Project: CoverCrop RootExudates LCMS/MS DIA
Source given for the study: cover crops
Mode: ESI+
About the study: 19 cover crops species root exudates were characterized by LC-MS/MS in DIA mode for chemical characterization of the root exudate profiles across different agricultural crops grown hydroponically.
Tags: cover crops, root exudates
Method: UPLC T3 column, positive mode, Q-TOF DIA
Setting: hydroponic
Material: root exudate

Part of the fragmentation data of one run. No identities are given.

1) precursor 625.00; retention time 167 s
        MZ  rel. int.
    70.066         10
    84.961         11
    99.008         15
   112.112         18
   138.055         16
   144.080         18
   149.024          9
   174.056         18
   201.047         16
   204.981         22
   215.053         19
   261.131        100
   262.135         12
   273.095         80
   275.111         20
   279.094         17
   357.287         13
   375.127         19

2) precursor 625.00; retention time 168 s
        MZ  rel. int.
    84.960         10
    99.008         15
   112.112         18
   121.028         10
   138.056         15
   144.081         16
   174.056         11
   201.047         14
   204.981         20
   215.053         17
   261.132        100
   262.135         12
   273.095         83
   274.098         10
   275.110         23
   279.094         14
   357.287         12
   375.127         22

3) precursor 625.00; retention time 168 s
        MZ  rel. int.
    84.960         10
    99.008         18
   112.112         16
   138.056         12
   144.080         16
   201.047         14
   204.981         17
   215.053         17
   261.132        100
   262.135         12
   273.095         91
   274.099         11
   275.110         29
   279.094         13
   289.062         12
   295.077          9
   357.287         13
   375.126         18

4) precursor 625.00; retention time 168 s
        MZ  rel. int.
    99.008         19
   112.112         16
   114.092          9
   144.081         15
   201.047         12
   204.981         15
   215.052         15
   217.103          9
   261.131        100
   262.135         13
   273.095         94
   274.098         11
   275.110         36
   279.094         14
   289.061         12
   295.078         10
   357.286         11
   375.126         11

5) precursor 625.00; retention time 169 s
        MZ  rel. int.
    84.960          9
    99.008         18
   112.112         15
   136.064          9
   144.080         14
   201.047         11
   204.981         13
   215.053         13
   217.103          9
   261.132        100
   262.135         12
   273.095         92
   274.098         10
   275.110         38
   279.094         11
   289.060         11
   295.077          9
   357.286          8

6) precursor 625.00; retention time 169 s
        MZ  rel. int.
    99.008         14
   112.112         14
   121.028          7
   136.066         11
   144.081         12
   162.042          8
   201.047         10
   204.981         12
   215.053         12
   217.103          7
   261.132        100
   262.136         12
   273.095         78
   274.098          9
   275.110         27
   279.094         10
   289.060          8
   295.078          8

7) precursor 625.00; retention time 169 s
        MZ  rel. int.
    84.960          8
    99.008         11
   108.045          7
   112.112         16
   121.028          6
   136.062          6
   144.081         13
   201.047         10
   204.981         12
   215.053          9
   261.132        100
   262.135         12
   273.095         62
   274.099          7
   275.110         14
   279.095         11
   289.061          6
   295.077          6

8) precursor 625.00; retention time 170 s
        MZ  rel. int.
    84.960          6
    99.008          5
   108.045          5
   112.112         16
   144.080         11
   201.047          8
   204.982         12
   215.053          8
   261.132        100
   262.135         11
   273.095         39
   274.098          5
   275.110          7
   277.096          5
   279.095          9
   281.148          5
   347.131          5
   407.190          5

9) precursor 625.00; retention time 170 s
        MZ  rel. int.
    84.960          4
   108.045          4
   112.113         14
   144.081         11
   201.047          5
   204.981         10
   215.053          6
   261.131        100
   262.135         11
   273.095         24
   277.098          5
   279.094          7

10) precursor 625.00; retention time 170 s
        MZ  rel. int.
   112.113         11
   144.081         10
   201.047          4
   204.981          7
   215.053          6
   261.132        100
   262.135         12
   273.095         16
   277.098          5
   279.094          5

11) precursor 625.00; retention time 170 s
        MZ  rel. int.
   112.112          8
   144.081         13
   201.047          4
   204.981          7
   215.053          7
   261.131        100
   262.135         12
   273.095         17
   277.098          5
   279.094          5
   292.191          5

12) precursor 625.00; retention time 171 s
        MZ  rel. int.
    84.960          4
    99.008          4
   112.112          7
   114.092          4
   115.054          6
   143.074          6
   144.081         20
   201.047          5
   204.981         10
   215.053         11
   261.131        100
   262.135         12
   273.095         25
   277.097          5
   279.095          6
   281.147          5
   292.191          8
   407.191          4

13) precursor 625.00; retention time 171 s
        MZ  rel. int.
    99.008          9
   108.045          8
   112.113          9
   114.092          7
   115.054          9
   121.028          7
   143.073          9
   144.081         35
   201.047          9
   204.981         17
   215.053         21
   261.131        100
   262.134         11
   273.095         47
   279.094          9
   281.148          9
   292.191         11
   581.205          6

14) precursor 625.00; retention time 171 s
        MZ  rel. int.
    84.960         13
    99.008         14
   108.045         23
   112.112         16
   114.092         16
   115.054         15
   139.073         13
   143.074         17
   144.081         60
   201.047         21
   204.981         41
   215.053         40
   261.131        100
   273.095         99
   279.094         23
   281.147         22
   292.191         14
   407.189         15

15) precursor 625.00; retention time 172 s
        MZ  rel. int.
    84.960         18
    96.045         20
   108.045         38
   112.112         16
   114.092         20
   115.054         18
   120.081         16
   121.028         18
   143.074         16
   144.081         49
   201.046         27
   204.981         54
   215.053         37
   261.131         49
   273.094        100
   279.094         32
   281.148         33
   407.188         19

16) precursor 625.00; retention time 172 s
        MZ  rel. int.
    84.960         25
    96.045         23
   108.045         55
   112.113         22
   114.093         23
   120.081         23
   121.029         23
   144.081         37
   160.992         20
   193.967         20
   201.048         32
   204.982         74
   215.053         28
   261.132         27
   273.095        100
   279.094         35
   281.148         45
   407.189         25

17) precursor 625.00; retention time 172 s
        MZ  rel. int.
    84.960         24
    96.045         28
   108.045         56
   112.112         21
   114.092         23
   120.082         28
   121.028         22
   138.055         21
   160.991         23
   193.967         24
   201.047         34
   204.981         83
   215.053         23
   273.095        100
   279.094         35
   281.148         50
   393.248         25
   407.190         27

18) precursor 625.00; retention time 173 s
        MZ  rel. int.
    84.961         27
    96.045         30
   108.045         41
   112.113         25
   114.092         27
   120.081         32
   121.029         27
   138.056         27
   160.991         24
   193.967         26
   201.047         39
   204.981         95
   273.095        100
   279.094         45
   281.148         64
   371.008         24
   393.249         32
   407.190         29

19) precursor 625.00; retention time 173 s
        MZ  rel. int.
    84.960         22
    96.045         28
   112.112         20
   114.092         26
   120.082         25
   121.029         25
   138.055         26
   149.024         20
   160.992         27
   193.967         26
   201.047         30
   204.981        100
   273.095         89
   279.094         29
   281.147         72
   371.008         26
   393.247         29
   407.187         25

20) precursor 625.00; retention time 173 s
        MZ  rel. int.
    96.045         23
   112.112         18
   114.092         29
   120.081         17
   121.029         24
   138.055         21
   149.024         18
   160.992         27
   193.966         28
   201.048         25
   204.981        100
   273.095         66
   279.093         26
   281.147         75
   352.997         16
   371.007         30
   393.247         25
   407.190         20

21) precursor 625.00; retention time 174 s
        MZ  rel. int.
    96.045         15
   114.092         20
   120.081         13
   121.028         19
   158.096         14
   160.991         22
   193.966         27
   201.047         19
   204.981        100
   209.004         14
   273.095         45
   279.094         17
   281.148         54
   293.030         16
   352.997         18
   371.008         28
   393.247         19
   407.188         15

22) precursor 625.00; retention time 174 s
        MZ  rel. int.
    96.045         11
   114.092         12
   121.029         18
   158.097         13
   160.991         21
   193.966         29
   201.047         11
   204.981        100
   209.003         13
   237.956         13
   273.095         37
   279.094         13
   281.148         31
   293.030         13
   352.997         16
   371.008         30
   393.247         18
   407.188         11

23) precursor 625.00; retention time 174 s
        MZ  rel. int.
    96.045         11
   121.029         19
   149.024         11
   158.097         15
   160.991         22
   193.967         29
   201.048         12
   204.981        100
   209.003         13
   237.956         14
   273.096         40
   279.095         13
   281.148         19
   293.030         14
   352.998         18
   371.008         33
   393.246         16
   407.190         11

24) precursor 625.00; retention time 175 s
        MZ  rel. int.
    96.045         14
   121.028         20
   158.097         18
   160.991         21
   193.966         27
   201.047         12
   204.981        100
   209.003         13
   237.957         14
   273.095         56
   279.094         14
   281.147         13
   293.030         15
   352.998         19
   357.019         10
   371.008         35
   393.247         18
   407.189         11

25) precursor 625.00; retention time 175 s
        MZ  rel. int.
    96.045         22
   121.028         21
   149.023         13
   158.096         25
   160.991         25
   193.967         28
   201.047         18
   204.981        100
   209.003         13
   237.957         12
   273.095         85
   279.093         18
   281.148         14
   293.030         14
   352.997         19
   371.007         34
   393.247         25
   407.189         13

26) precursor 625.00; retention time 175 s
        MZ  rel. int.
    84.960         13
    96.045         35
   112.113         14
   115.054         14
   121.028         19
   149.024         13
   158.096         30
   160.991         18
   193.967         17
   201.047         20
   204.981         68
   273.095        100
   279.094         22
   281.148         15
   371.008         19
   393.247         28
   407.189         15
   581.205         14

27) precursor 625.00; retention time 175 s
        MZ  rel. int.
    84.960         16
    96.045         47
   112.113         14
   115.055         16
   120.081         13
   121.028         12
   143.074         13
   149.024         13
   158.096         32
   201.048         19
   204.981         32
   215.052         15
   273.094        100
   279.094         23
   281.149         13
   387.192         15
   393.248         27
   407.189         13

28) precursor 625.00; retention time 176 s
        MZ  rel. int.
    84.960         21
    96.045         60
   112.112         18
   115.054         21
   136.076         17
   143.074         17
   158.097         51
   162.056         20
   190.124         17
   201.047         23
   204.981         16
   215.053         19
   273.095        100
   279.094         29
   281.148         17
   387.191         27
   393.247         35
   407.190         17

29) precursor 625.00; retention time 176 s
        MZ  rel. int.
    84.960         29
    96.045         59
   112.113         22
   115.054         29
   120.081         23
   136.075         22
   138.056         21
   143.073         26
   152.070         22
   158.096         77
   162.055         23
   201.047         30
   273.095        100
   279.094         30
   281.147         25
   387.192         37
   393.247         39
   407.188         21

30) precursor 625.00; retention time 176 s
        MZ  rel. int.
    84.960         34
    96.045         45
   112.113         24
   114.093         24
   115.054         35
   120.081         23
   138.056         25
   143.074         32
   152.070         24
   158.097        100
   201.048         33
   215.053         23
   273.095         80
   279.094         35
   281.148         28
   387.193         31
   393.248         46
   407.189         23

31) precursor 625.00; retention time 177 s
        MZ  rel. int.
    84.960         38
    91.055         21
    96.045         32
   112.113         27
   114.093         27
   115.054         40
   120.081         26
   138.056         26
   143.074         29
   152.070         25
   158.096        100
   201.047         33
   215.053         23
   273.095         78
   279.094         40
   281.148         37
   393.248         53
   407.190         24

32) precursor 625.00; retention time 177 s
        MZ  rel. int.
    84.960         53
    91.055         29
    96.045         29
   112.113         37
   114.093         34
   115.054         50
   120.081         42
   136.076         28
   138.055         34
   143.074         33
   152.069         30
   158.097        100
   201.048         50
   273.095         89
   279.095         55
   281.148         50
   393.247         64
   407.190         31

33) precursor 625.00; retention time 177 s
        MZ  rel. int.
    84.960         70
    86.097         31
    91.055         32
   112.113         44
   114.092         47
   115.054         73
   120.081         54
   136.077         32
   138.055         43
   158.097         79
   169.075         30
   170.061         31
   201.047         56
   273.095        100
   279.094         55
   281.148         70
   393.247         78
   407.190         34

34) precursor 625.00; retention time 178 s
        MZ  rel. int.
    84.960         75
   112.112         52
   114.093         54
   115.055         72
   120.081         57
   136.077         39
   138.056         49
   152.071         36
   158.096         59
   169.077         39
   201.047         60
   273.095        100
   279.095         66
   281.147         76
   319.139         43
   393.247         88
   407.190         40
   419.153         40

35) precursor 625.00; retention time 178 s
        MZ  rel. int.
    84.960         72
    91.055         39
   112.112         52
   114.092         48
   115.055         51
   120.081         81
   136.076         40
   138.056         52
   158.096         40
   169.076         44
   201.047         60
   273.095        100
   279.094         71
   281.148         94
   319.140         43
   366.201         43
   393.247         76
   419.153         40

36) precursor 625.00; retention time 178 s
        MZ  rel. int.
    84.960         60
   112.112         44
   114.092         45
   115.055         37
   120.081         81
   136.076         37
   138.056         50
   158.096         35
   169.077         43
   201.047         58
   215.054         34
   273.095         79
   279.094         60
   281.148        100
   319.138         41
   366.200         62
   393.246         69
   419.154         33

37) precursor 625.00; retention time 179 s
        MZ  rel. int.
    84.960         52
    91.055         26
   112.113         37
   114.092         48
   120.081         63
   136.075         27
   138.056         43
   167.085         27
   169.076         31
   193.134         40
   201.048         47
   273.097         42
   279.095         53
   281.148        100
   319.139         29
   345.151         27
   366.200         57
   393.247         52

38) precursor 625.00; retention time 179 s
        MZ  rel. int.
    84.960         32
   112.112         24
   114.093         45
   120.081         36
   136.076         19
   138.055         37
   147.047         18
   167.084         18
   169.077         26
   193.134         33
   201.048         30
   279.094         34
   279.156         19
   281.148        100
   345.153         23
   366.201         37
   393.248         35
   451.216         17

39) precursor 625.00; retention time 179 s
        MZ  rel. int.
    84.960         25
    91.054         14
   112.112         21
   114.092         35
   120.081         22
   136.076         17
   138.055         33
   147.045         14
   169.076         22
   193.134         19
   201.048         24
   279.094         27
   281.147        100
   319.137         14
   345.152         22
   366.200         28
   393.246         28
   451.216         14

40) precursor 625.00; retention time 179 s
        MZ  rel. int.
    84.960         24
    86.097         15
    91.055         15
   112.112         23
   114.092         39
   116.071         16
   120.081         18
   136.076         21
   138.055         34
   147.046         17
   169.077         23
   201.047         24
   279.095         27
   281.148        100
   282.150         15
   345.154         25
   366.200         31
   393.247         31

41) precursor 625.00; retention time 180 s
        MZ  rel. int.
    84.961         41
    86.097         25
   112.113         36
   114.093         45
   116.071         24
   120.081         24
   136.076         41
   138.055         46
   147.046         39
   169.078         30
   201.047         35
   279.093         41
   281.148        100
   319.137         28
   345.153         38
   366.200         45
   393.247         51
   451.215         22

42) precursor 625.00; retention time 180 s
        MZ  rel. int.
    84.960         55
    86.097         34
    91.055         39
   112.113         54
   114.092         45
   116.070         36
   120.081         35
   136.076         86
   138.055         53
   147.046        100
   201.048         62
   279.094         67
   281.148         74
   319.137         40
   345.153         53
   366.200         50
   393.247         83
   451.215         34

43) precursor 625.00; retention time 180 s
        MZ  rel. int.
    84.960         49
    86.097         30
    91.054         36
   112.112         43
   114.092         32
   120.081         31
   136.076         69
   138.055         40
   147.046        100
   201.048         51
   279.094         54
   281.148         31
   305.156         29
   319.138         39
   345.152         40
   358.272         27
   393.247         72
   451.216         31

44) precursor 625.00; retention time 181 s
        MZ  rel. int.
    84.960         52
    86.097         31
    91.055         39
   112.112         48
   116.070         30
   120.081         40
   136.076         60
   138.055         42
   147.046        100
   201.047         57
   279.094         61
   305.158         38
   317.121         28
   319.136         54
   345.152         39
   358.270         29
   393.247         79
   451.215         33

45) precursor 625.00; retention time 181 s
        MZ  rel. int.
    84.960         62
    86.097         39
   112.112         55
   114.092         33
   116.071         38
   120.081         43
   136.076         46
   138.055         48
   147.046         74
   201.047         63
   279.094         65
   305.157         48
   317.122         36
   319.136         61
   345.152         40
   358.271         34
   393.247        100
   451.214         36

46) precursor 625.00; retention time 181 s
        MZ  rel. int.
    84.960         48
    86.097         35
    91.054         29
   112.112         47
   116.071         39
   120.081         37
   136.076         28
   138.056         53
   147.047         50
   201.047         53
   279.094         75
   305.158         50
   317.121         35
   319.136         66
   345.152         36
   358.270         32
   393.247        100
   451.215         39

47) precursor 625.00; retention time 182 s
        MZ  rel. int.
    84.960         49
    86.097         31
   112.112         45
   114.094         27
   116.071         31
   120.081         29
   138.055         56
   173.024         28
   201.047         51
   279.095         57
   305.157         70
   315.135         26
   317.122         40
   319.137         60
   345.154         27
   358.270         32
   393.248        100
   451.215         35

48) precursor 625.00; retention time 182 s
        MZ  rel. int.
    84.960         51
    86.097         33
   112.112         46
   114.093         30
   116.071         36
   120.081         28
   130.050         30
   138.056         84
   173.023         31
   201.047         44
   279.094         54
   305.158         93
   315.134         28
   317.122         56
   319.137         71
   358.272         31
   393.247        100
   451.215         41

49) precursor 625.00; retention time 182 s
        MZ  rel. int.
    84.045         30
    84.960         40
   100.112         28
   112.112         46
   114.095         31
   116.071         33
   130.051         53
   138.056         69
   201.046         38
   279.094         49
   305.158        100
   315.135         28
   317.122         56
   319.136         68
   358.270         29
   393.248         95
   451.215         37
   491.138         26

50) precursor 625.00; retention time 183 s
        MZ  rel. int.
    84.045         28
    84.960         32
   100.113         32
   112.113         39
   116.071         23
   120.082         20
   130.051         55
   138.055         42
   201.048         32
   212.129         23
   279.094         32
   305.158        100
   317.122         44
   319.138         49
   358.271         24
   393.248         77
   451.216         24
   491.139         21

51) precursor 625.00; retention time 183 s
        MZ  rel. int.
    84.045         31
    84.960         24
    86.097         17
   100.113         31
   112.113         27
   116.071         18
   130.051         58
   138.056         19
   201.047         28
   212.129         25
   229.153         17
   279.094         30
   305.158        100
   317.122         27
   319.137         41
   358.271         20
   393.247         61
   451.216         22

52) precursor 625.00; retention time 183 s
        MZ  rel. int.
    84.045         32
    84.960         18
    86.097         14
   100.113         30
   112.112         21
   116.071         13
   120.082         14
   130.051         56
   201.048         18
   212.129         24
   229.155         15
   279.094         18
   305.158        100
   317.121         13
   319.137         36
   358.271         19
   393.248         50
   451.216         17

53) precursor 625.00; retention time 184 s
        MZ  rel. int.
    84.045         27
    84.960         14
    86.097         12
   100.113         27
   112.113         16
   116.071         11
   130.051         48
   201.047         17
   212.128         24
   229.153         12
   279.094         19
   305.158        100
   306.162         13
   319.137         26
   358.270         21
   393.247         37
   419.154         13
   451.215         15

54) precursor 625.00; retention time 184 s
        MZ  rel. int.
    84.045         24
    84.960         14
   100.113         25
   108.045         12
   112.113         13
   114.093         10
   130.051         43
   201.048         15
   212.129         22
   279.094         18
   280.167         10
   305.158        100
   306.163         15
   319.137         20
   358.270         28
   393.248         31
   419.153         11
   451.215         12

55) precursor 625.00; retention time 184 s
        MZ  rel. int.
    84.045         21
    84.960         11
   100.112         22
   108.045         13
   112.112          9
   114.093          9
   130.051         35
   201.047         11
   212.128         17
   229.154         10
   279.094         13
   280.165          9
   305.158        100
   306.162         13
   319.137         15
   358.271         33
   393.248         25
   451.215         11

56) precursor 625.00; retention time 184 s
        MZ  rel. int.
    84.045         21
    84.960         10
   100.113         22
   108.045         11
   112.112          9
   114.092          8
   130.051         34
   201.047         11
   212.128         16
   229.154          9
   279.094         12
   280.167          9
   305.157        100
   306.161         13
   319.137         13
   358.270         25
   393.248         23
   451.216         10

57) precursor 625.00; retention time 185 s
        MZ  rel. int.
    84.045         21
    84.960          9
   100.112         19
   112.113          8
   116.071          6
   130.051         36
   201.047          9
   212.129         16
   229.154          9
   279.094         10
   280.166          9
   305.158        100
   306.162         13
   315.135          7
   319.137         11
   358.270         16
   393.247         21
   451.215         10

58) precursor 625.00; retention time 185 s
        MZ  rel. int.
    83.086          7
    84.045         24
    84.960          7
   100.112         22
   112.112          7
   130.050         45
   183.150          7
   201.048          7
   212.128         20
   229.155         12
   279.093          8
   280.166          8
   305.158        100
   306.161         13
   319.137         11
   358.270         10
   393.247         21
   451.215         10

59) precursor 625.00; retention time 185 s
        MZ  rel. int.
    84.045         27
    84.960          6
   100.112         23
   112.112          7
   130.050         47
   183.150          7
   201.047          7
   212.129         23
   213.127          6
   229.154         11
   279.095          9
   280.165          8
   305.158        100
   306.162         13
   319.137         11
   358.270          7
   393.247         19
   451.216          8

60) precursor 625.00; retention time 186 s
        MZ  rel. int.
    83.086          7
    84.045         28
    84.960          6
   100.113         22
   112.113          7
   130.050         49
   201.047          7
   212.129         23
   213.128          6
   229.155         10
   276.196          7
   279.094          8
   280.166          9
   305.157        100
   306.161         12
   319.136         12
   393.247         20
   451.215          8

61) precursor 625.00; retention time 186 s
        MZ  rel. int.
    84.045         21
    84.960          6
   100.112         17
   112.112          7
   130.050         35
   201.048          7
   212.129         18
   229.155          9
   276.196          8
   279.095          8
   280.166         10
   305.158        100
   306.161         13
   315.136          7
   319.137         11
   358.270          6
   393.248         20
   451.215          8

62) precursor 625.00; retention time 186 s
        MZ  rel. int.
    84.045         12
    84.960          7
   100.112         12
   112.112          6
   120.081          6
   130.051         22
   201.048          7
   212.129         11
   276.197          6
   279.094          8
   280.166         11
   305.158        100
   306.161         13
   315.134          6
   319.136         11
   358.270          6
   393.247         20
   451.215          7

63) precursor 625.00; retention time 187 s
        MZ  rel. int.
    84.045          7
    84.960          6
   100.112          7
   112.113          7
   114.092          6
   120.081          5
   130.051         11
   201.048          6
   212.129          6
   279.094          6
   280.166         12
   305.158        100
   306.163         13
   315.134          6
   319.137         11
   358.270          6
   393.248         22
   451.216          7

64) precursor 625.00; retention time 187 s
        MZ  rel. int.
    84.960          5
   100.112          5
   112.113          7
   114.092          6
   120.081          5
   130.050          5
   201.047          5
   279.093          6
   280.166         11
   305.157        100
   306.162         14
   315.134          6
   319.137         11
   333.116          5
   358.270          8
   393.248         23
   394.249          5
   451.215          7

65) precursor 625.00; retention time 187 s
        MZ  rel. int.
    84.960          5
   100.112          5
   112.113          6
   114.092          9
   120.081          5
   201.047          6
   202.046          5
   279.094          7
   280.166          9
   305.157        100
   306.161         13
   315.135          6
   319.137         14
   333.117          5
   358.270         13
   393.247         25
   394.250          5
   451.214          7

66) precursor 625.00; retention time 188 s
        MZ  rel. int.
    84.960          5
   100.113          5
   112.112          5
   114.092          9
   120.081          5
   130.160          5
   201.047          5
   261.132          7
   279.094          6
   280.166          7
   305.158        100
   306.162         12
   315.133          6
   319.137         23
   358.271         16
   393.248         25
   394.251          5
   451.216          6

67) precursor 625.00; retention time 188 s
        MZ  rel. int.
    84.960          5
   100.113          4
   112.112          5
   114.092          7
   120.081          5
   130.159          6
   201.048          4
   261.132          7
   279.094          5
   301.127          5
   305.158        100
   306.162         13
   315.134          6
   319.137         26
   358.271         12
   393.248         27
   394.251          6
   451.215          6

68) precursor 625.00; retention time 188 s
        MZ  rel. int.
   114.093          5
   130.159          4
   261.131          5
   279.094          5
   305.158        100
   306.162         13
   315.134          5
   319.137         19
   358.271          7
   393.248         28
   394.250          6
   451.216          5

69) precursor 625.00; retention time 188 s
        MZ  rel. int.
   305.158        100
   306.162         14
   319.137          8
   393.248         30
   394.250          6

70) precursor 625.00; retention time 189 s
        MZ  rel. int.
   305.158        100
   306.161         15
   393.248         29
   394.251          6

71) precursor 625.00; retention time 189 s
        MZ  rel. int.
   296.161          4
   305.158        100
   306.162         14
   315.134          5
   393.248         28
   394.250          5

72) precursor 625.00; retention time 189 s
        MZ  rel. int.
   112.113          4
   120.081          4
   162.103          4
   296.161          9
   305.158        100
   306.162         13
   315.135         13
   393.248         36
   394.250          7
   411.192          7
   456.213          7

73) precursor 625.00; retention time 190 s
        MZ  rel. int.
   112.113         10
   114.092          7
   120.081          9
   162.103         11
   269.130          7
   279.094          7
   296.161         22
   305.158        100
   306.162         13
   315.134         38
   316.137          8
   383.197          8
   393.248         81
   394.250         17
   411.192         22
   428.218         10
   451.215          7
   456.214         21

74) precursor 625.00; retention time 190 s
        MZ  rel. int.
    84.960          6
   112.112          9
   114.092          7
   120.081          8
   162.103         11
   227.176          6
   279.094          7
   296.161         25
   305.158         36
   315.134         36
   316.138          6
   383.197          7
   393.247        100
   394.250         20
   411.193         21
   428.218         10
   451.215          7
   456.213         20
